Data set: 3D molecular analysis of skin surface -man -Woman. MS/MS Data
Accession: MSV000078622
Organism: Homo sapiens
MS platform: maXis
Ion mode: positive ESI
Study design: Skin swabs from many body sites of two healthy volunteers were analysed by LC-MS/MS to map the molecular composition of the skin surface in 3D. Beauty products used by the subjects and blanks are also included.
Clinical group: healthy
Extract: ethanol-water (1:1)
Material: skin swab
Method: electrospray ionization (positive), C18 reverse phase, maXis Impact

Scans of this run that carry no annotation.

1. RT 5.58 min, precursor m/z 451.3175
strong (>30%): 114.0890 155.1452 193.9498 227.0549 251.1198 268.2629 269.2697 270.2696 271.1702 277.1747 320.9870 324.1792 335.1649 340.2893 343.6976 349.2361 387.2492 415.1595 421.2853 449.2160 449.2792 451.3218
medium (5-30%): 207.1161 215.1264 253.3103 359.2529 375.2566 379.2926 391.2349 397.1465 415.2812 432.1765 435.2480

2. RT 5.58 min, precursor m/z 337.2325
strong (>30%): 147.0816 180.1137 181.1221 209.1001 226.9469 251.2491 288.7212 306.1779 316.1380 335.1630 335.2219 337.2328
medium (5-30%): 143.9103 150.0949 150.8615 151.1061 158.9539 171.1046 215.7750 237.0138 277.1714 310.8695 319.2278 321.3008 322.0791 333.9380

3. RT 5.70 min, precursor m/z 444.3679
strong (>30%): 143.1019 208.0997 217.8469 234.1452 255.2324 257.9690 263.2448 265.2378 274.2433 288.2850 309.2796 310.2778 313.2145 314.2580 321.2151 324.1361 324.2651 327.2924 328.2737 330.6761 331.1830 335.0700 341.2481 368.6924 399.8163 401.1187 405.2350 409.3401 429.2807 442.1889 442.2625 442.3564 444.3640
medium (5-30%): 109.1020 137.0926 254.2075

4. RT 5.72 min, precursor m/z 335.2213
strong (>30%): 186.0353 335.2177
medium (5-30%): 82.9354 88.9103 139.8657 151.0962 155.0286 167.8140 197.9589 243.1381 275.8540 279.1330 287.2011 289.1405 292.9332 293.1820 303.3182 321.2292 331.9222 333.1671 333.1998

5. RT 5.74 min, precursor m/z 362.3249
strong (>30%): 362.3248
medium (5-30%): 125.1464 127.0708 147.1189 201.1527 201.7968 202.1532 219.1382 244.1414 249.1772 252.0824 256.0957 269.9290 281.0548 281.8094 290.2752 293.2295 297.0866 307.1325 326.3079 331.6682 343.2379 344.3214 345.3109 360.2037 360.3132
weak (<5%): 346.3293

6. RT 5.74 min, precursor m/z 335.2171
strong (>30%): 335.2190
medium (5-30%): 152.9415 157.0947 186.9267 193.1216 205.0386 209.1257 215.1758 237.1544 239.8440 260.3045 297.1449 298.1922 306.7001 311.0656 315.3135 317.1682 333.1342 333.1996 333.2323

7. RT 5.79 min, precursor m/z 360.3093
strong (>30%): 360.3096
medium (5-30%): 96.0814 105.0306 125.0952 132.1014 135.0563 156.9850 162.0577 163.0759 163.1160 205.0757 217.9995 233.0468 236.8113 254.9408 255.2270 257.1096 259.1209 268.1531 277.8806 289.1776 292.9058 295.1857 303.2002 303.7307 309.2780 311.1288 317.2108 326.1959 334.6508 343.2324 343.2582 358.1706 358.2497
weak (<5%): 132.1233 193.9995

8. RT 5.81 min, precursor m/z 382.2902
strong (>30%): 125.0931 217.1425 221.1082 266.1431 291.1920 328.1584 330.1264 343.1297 362.2205 363.2705 365.2268 380.2585 382.2908
medium (5-30%): 160.0171 162.8875 186.0436 189.8555 197.0472 197.0667 228.2892 237.1180 282.2210 296.2985 305.1028 308.0335 325.2301 345.2492 365.3105 380.1946 380.2235

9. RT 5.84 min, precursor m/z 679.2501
strong (>30%): 337.1038 362.3244 363.3309 365.1365 366.1396
medium (5-30%): 84.9816 107.0865 131.0959 145.0130 153.0943 201.1218 202.1251 226.9541 227.1365 228.0666 243.1164 245.9300 247.1019 252.2027 260.2115 293.1786 321.0938 338.1116 362.2315 363.1792 363.2265 364.3218 367.1804 367.2414 368.1956 369.2504 453.1969 466.3497 475.2980 522.6791 545.3855

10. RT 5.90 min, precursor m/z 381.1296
strong (>30%): 381.1291
medium (5-30%): 142.9353 171.1071 192.0335 206.8182 244.8450 246.0767 279.2195 305.0504 311.1852 337.1571 374.2199 378.2233 379.1761 379.2071 379.2433 379.2769
weak (<5%): 137.0553 149.0554 168.8443 192.8840 211.0877 226.1080 284.2775 311.1325 322.6757 353.2524

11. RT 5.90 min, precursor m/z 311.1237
strong (>30%): 311.1257
medium (5-30%): 108.0919 132.0777 142.9361 149.0613 149.1283 151.0669 155.0707 171.0993 185.1189 227.0728 230.9552 240.1864 245.1939 249.1051 265.1308 291.1815 291.2053 293.2082 294.2189 295.1483 296.2263 296.2538 296.2846 309.1267 309.1627 309.2030
weak (<5%): 299.2314

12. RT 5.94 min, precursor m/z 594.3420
strong (>30%): 337.1030 338.1081
medium (5-30%): 129.0643 190.8769 215.2139 221.1347 225.0110 246.7203 251.7446 279.1132 279.2528 280.2583 281.2286 309.2222 311.1256 337.0439 337.2139 340.1056 353.1898 378.2388 412.3860 413.2029 425.1750 432.1846 432.2508 519.1768 537.3556 539.3136 545.2663 545.3019 548.2993 576.1984 577.3298 577.3934 591.2929 591.3482

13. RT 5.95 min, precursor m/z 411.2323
strong (>30%): 411.2347
medium (5-30%): 116.0768 123.0424 159.9566 165.0921 211.0646 227.1598 237.1547 243.1444 247.1582 261.1178 311.1291 317.0692 336.2081 343.1272 345.1232 367.2301 379.2846 381.2641 390.0506 390.7939 391.3646 395.2566 395.2843 397.2891 404.1179 408.2737 409.2127 409.2271
weak (<5%): 84.9413 257.0460 301.2109 343.1921 366.1857 409.2838 409.3441

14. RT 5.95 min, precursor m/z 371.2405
strong (>30%): 371.2409
medium (5-30%): 109.0979 143.0996 175.0952 215.1993 223.1311 227.0878 227.1236 255.2290 258.2792 261.2432 271.1242 273.1435 293.2536 301.1487 311.8387 321.2864 324.2902 329.1722 332.1871 337.2193 351.1877 369.0708

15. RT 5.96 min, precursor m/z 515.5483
strong (>30%): 258.2733
medium (5-30%): 107.0515 151.0449 151.1085 153.9081 175.0373 207.1446 218.0849 227.1268 234.1574 243.0886 247.1801 250.1492 259.2856 265.2378 311.1396 319.2313 333.1454 337.2303 344.1404 349.2546 361.2474 403.2342 405.2350 411.2914 445.2201 467.2572 495.5344 496.3544 499.3031 508.3094 509.1129 512.2884 513.1582 513.2349 513.3296

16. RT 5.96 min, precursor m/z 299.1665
strong (>30%): 284.2926
medium (5-30%): 91.0569 107.0495 111.1111 115.0498 117.0632 122.1037 122.8614 133.0975 155.1104 170.8156 200.1042 218.2054 227.0158 229.1771 233.0774 238.2225 239.2589 254.2877 257.2375 258.1321 258.2390 262.2608 263.2416 265.1697 265.7210 266.2176 266.2860 269.0406 279.1797 282.2844 288.8226 292.0415 297.1877 297.2340

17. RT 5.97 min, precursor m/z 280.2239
strong (>30%): 134.1029 141.0901 147.1154 161.0990 169.0798 173.1230 189.1266 205.2013 208.0451 225.0977 237.1456 243.2097 244.9697 255.0428 261.1854 263.1093
medium (5-30%): 105.9240 112.1247

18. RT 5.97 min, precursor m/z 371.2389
strong (>30%): 121.1051 135.1189 149.0895 163.1136 223.0717 255.2329 268.2643 275.1571 278.9769 317.2359 349.6937 354.2567 369.1818 369.2755 371.2430
medium (5-30%): 239.2374 353.3395 369.3462

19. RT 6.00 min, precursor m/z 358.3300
strong (>30%): 75.0001 105.0756 106.0777 135.0750 142.9639 173.1361 213.0878 240.2421 255.2081 256.2585 260.1250 264.2372 292.2967 305.2139 316.2229 322.3043 322.3792 324.3046 338.1740 341.2482 343.1849 352.6552
medium (5-30%): 163.0806 187.0712 249.2278 258.2764 290.2824 310.3082 323.3125 325.0147 340.3187 342.1459

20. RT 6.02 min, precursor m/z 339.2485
strong (>30%): 337.1039 339.2486
medium (5-30%): 106.0736 122.0620 153.0279 181.0820 192.9173 210.9144 214.0564 217.0927 224.1283 224.9246 258.1706 261.1758 275.1638 276.0781 281.2455 293.1993 297.0802 299.1674 300.1481 300.1736 301.1738 305.1097 306.1849 309.7581 311.2346 314.3428 317.1737 318.1761 320.3918 323.2196 336.9418 337.1501 337.1922 337.2408

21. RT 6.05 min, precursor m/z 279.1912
strong (>30%): 109.1063 127.1092 144.0345 162.9486 186.9488 199.1342 219.1622 220.1799 231.9668 266.0393 277.1730 279.1921
medium (5-30%): 91.0513 98.0739 104.1047

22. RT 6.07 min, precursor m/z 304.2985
strong (>30%): 304.3019
medium (5-30%): 82.9157 126.9187 135.0545 137.8911 163.0708 165.1283 201.1647 203.9521 207.0306 212.2371 241.2741 264.3284 284.2783 287.2053
weak (<5%): 181.0876 203.1598 300.2970

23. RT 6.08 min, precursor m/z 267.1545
strong (>30%): 265.1401 267.1550
medium (5-30%): 78.9588 111.1282 155.1356 166.9312 201.7890 207.8734 251.2076 264.0987 265.2257

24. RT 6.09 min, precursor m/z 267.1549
strong (>30%): 267.1545
medium (5-30%): 95.0852 125.1288 135.1167 139.0995 151.8729 165.0718 177.1636 203.0857 207.0990 219.2123 223.2026 233.0776 263.2805
weak (<5%): 252.0228

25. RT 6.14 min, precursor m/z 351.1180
strong (>30%): 351.1171
medium (5-30%): 142.0777 142.1655 171.1098 181.1034 188.9215 233.2265 239.1021 264.1209 264.8978 290.2384 307.1540 313.1857 330.1916 331.3101 349.1831 349.2379
weak (<5%): 331.2811 347.6870

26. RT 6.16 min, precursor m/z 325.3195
strong (>30%): 325.3190
medium (5-30%): 91.0532 98.0818 99.8659 106.1454 111.1196 114.0041 142.1133 142.9378 154.1552 161.1320 166.1296 168.1573 169.1369 191.0999 197.1695 204.1024 216.7908 249.7215 259.1630 272.1610 274.2237 281.2934 282.2612 285.2775 286.2814 296.2936 297.3051 298.1584 308.2903 310.3088 311.3085 320.0998 321.8792 323.2197

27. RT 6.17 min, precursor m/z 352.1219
strong (>30%): 79.0471 243.1477 246.0145 273.8349 296.2815 313.1853 318.2508 321.6900 331.2014 333.1966 350.3121 352.1205
medium (5-30%): 101.0568 119.0876 182.1576 237.0568 263.2289 277.2909 287.1880 295.2033 306.0875 309.1665 313.2816 316.7967 332.1983 334.1746 335.1505 336.2408 349.8131

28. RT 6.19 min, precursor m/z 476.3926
strong (>30%): 476.3941
medium (5-30%): 95.0834 163.1113 205.1246 222.9769 241.9855 244.9700 263.1322 281.1990 283.0243 283.2628 284.2747 285.2789 296.7992 351.1280 355.1231 358.1526 361.2744 365.2310 369.1353 369.1511 369.1600 371.1313 374.2475 387.1633 394.1658 408.1577 410.1718 418.1990 423.1630 428.1769 451.2043 466.3893 471.7214 473.3136 474.3274

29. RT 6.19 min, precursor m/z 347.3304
strong (>30%): 151.1087 158.9691 175.1850 183.1045 196.1822 223.1285 231.0615 235.1761 253.2726 255.2244 279.1901 281.1290 291.3519 292.2665 300.2484 303.0623 306.8717 307.2658 310.3069 313.2678 328.3293 329.2774 329.3174 332.2348 345.1424 345.2078 347.3300
medium (5-30%): 291.1617 291.2228 305.2560

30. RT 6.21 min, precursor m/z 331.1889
strong (>30%): 313.1849 331.1883
medium (5-30%): 106.0061 119.0877 120.0889 121.1052 130.1521 199.0417 212.2347 231.0887 253.2061 272.2072 289.2426 312.2928 313.2537 314.1787 316.1879 321.1443 329.2098 329.3425
weak (<5%): 293.1894

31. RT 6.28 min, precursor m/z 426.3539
strong (>30%): 407.2732 426.3528
medium (5-30%): 109.0979 146.0793 149.9267 186.0898 190.9953 199.8651 223.1788 240.1126 255.0556 269.9786 288.9243 291.1546 293.2095 307.2621 308.2885 309.2924 310.2908 317.1935 329.1869 349.2883 351.1339 356.1588 357.1461 357.2338 359.9928 369.1322 374.0894 380.2740 384.1496 387.1553 399.7529 402.2119 408.1252 411.3644

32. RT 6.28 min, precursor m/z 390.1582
strong (>30%): 388.3397
medium (5-30%): 109.1021 125.0219 149.0215 189.0473 189.1623 222.0504 223.1342 241.0480 241.1438 243.1725 245.0621 253.2027 255.2307 256.2395 256.9218 259.1483 269.1779 269.2465 279.2131 282.2745 294.8956 313.0879 313.2393 340.3261 347.2232 349.0424 349.1277 359.1738 367.1354 368.1463 384.9302 385.1606 386.1534 388.2095 388.2683

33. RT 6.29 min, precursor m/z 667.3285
strong (>30%): 355.1538 356.1559 357.1467 446.2878 664.3321
medium (5-30%): 149.0531 150.1632 225.1187 225.1426 254.2140 255.1701 260.0930 265.1407 291.1886 335.1613 335.2190 343.1887 353.2836 358.1372 358.1636 469.0878 479.3207 489.3293 493.2512 557.8107 569.3538 634.3396 646.3719 650.3705 651.3505 654.6565 655.3645 664.7169 665.0453 665.3453 667.3292

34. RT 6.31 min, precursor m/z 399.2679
strong (>30%): 239.2386 357.1461
medium (5-30%): 128.0443 173.1282 190.9842 200.2422 214.0069 219.1237 236.1627 257.2375 272.9758 275.1967 283.2684 298.9871 322.2469 329.1759 347.3714 356.1473 358.1634 359.1510 365.2990 376.7308 380.2971 397.1425 397.3005 399.2682

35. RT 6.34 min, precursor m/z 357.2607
strong (>30%): 95.0890 161.1369 197.0750 211.1369 212.1097 239.1265 269.8083 289.1270 291.1933 291.3378 295.2578 296.2984 313.1862 315.1815 316.1626 317.0728 317.1047 321.2472 333.1600 337.8629 338.2398 339.3242 341.2480 341.3069 342.2857 344.2032 354.6763 355.1526 355.2571 355.3304

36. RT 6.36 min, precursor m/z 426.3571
strong (>30%): 283.3256 426.3555
medium (5-30%): 91.0513 99.0481 109.1000 119.0898 135.0820 149.1333 155.1378 172.1528 191.0366 220.1415 235.2126 238.8898 238.9667 241.1810 275.1606 283.2485 294.2807 307.2602 308.2642 309.2680 309.8388 322.3018 332.1982 337.2159 357.1453 358.1260 361.2061 366.1327 377.0208 381.0857 410.1704 419.1720 424.3345

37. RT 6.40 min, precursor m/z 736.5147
strong (>30%): 283.2641 284.2659 366.1442 402.3570 403.3542
medium (5-30%): 105.0349 135.0450 185.0974 207.0990 241.0079 241.1470 246.0427 250.1022 279.1534 305.2698 336.2263 374.3243 391.1288 392.2002 393.2793 393.3092 395.2570 396.2310 402.2799 402.4237 424.3674 426.3055 461.0017 577.3079 681.4939 691.3887 693.2242 715.4191 732.4214 733.4332 733.7675

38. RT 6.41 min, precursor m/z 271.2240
strong (>30%): 95.0833 111.1124 121.1077 151.0573 158.9665 177.0365 179.0975 195.1715 203.1765 205.1973 215.1791 216.1846 221.1852 227.1090 251.1641 252.2030 253.2221 269.2009 269.2499 271.2272
medium (5-30%): 133.1000

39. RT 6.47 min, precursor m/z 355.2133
strong (>30%): 107.0695
medium (5-30%): 103.0331 105.0755 120.0625 125.0797 131.0890 147.1201 185.0430 187.0281 187.1146 189.0198 216.8814 219.2061 237.2190 241.0663 257.8634 275.2596 278.0069 279.0898 282.2709 283.2582 291.2562 295.1961 296.2845 308.2883 313.3024 314.1202 320.8084 331.2952 335.1719 337.2046 345.3228 353.2009 353.2682 353.3019

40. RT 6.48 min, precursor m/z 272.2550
strong (>30%): 270.3143
medium (5-30%): 88.9196 112.1183 139.1393 165.1281 189.0909 199.8902 215.1905 215.2109 217.1922 236.1564 237.2190 256.1372 272.2570
weak (<5%): 269.8507
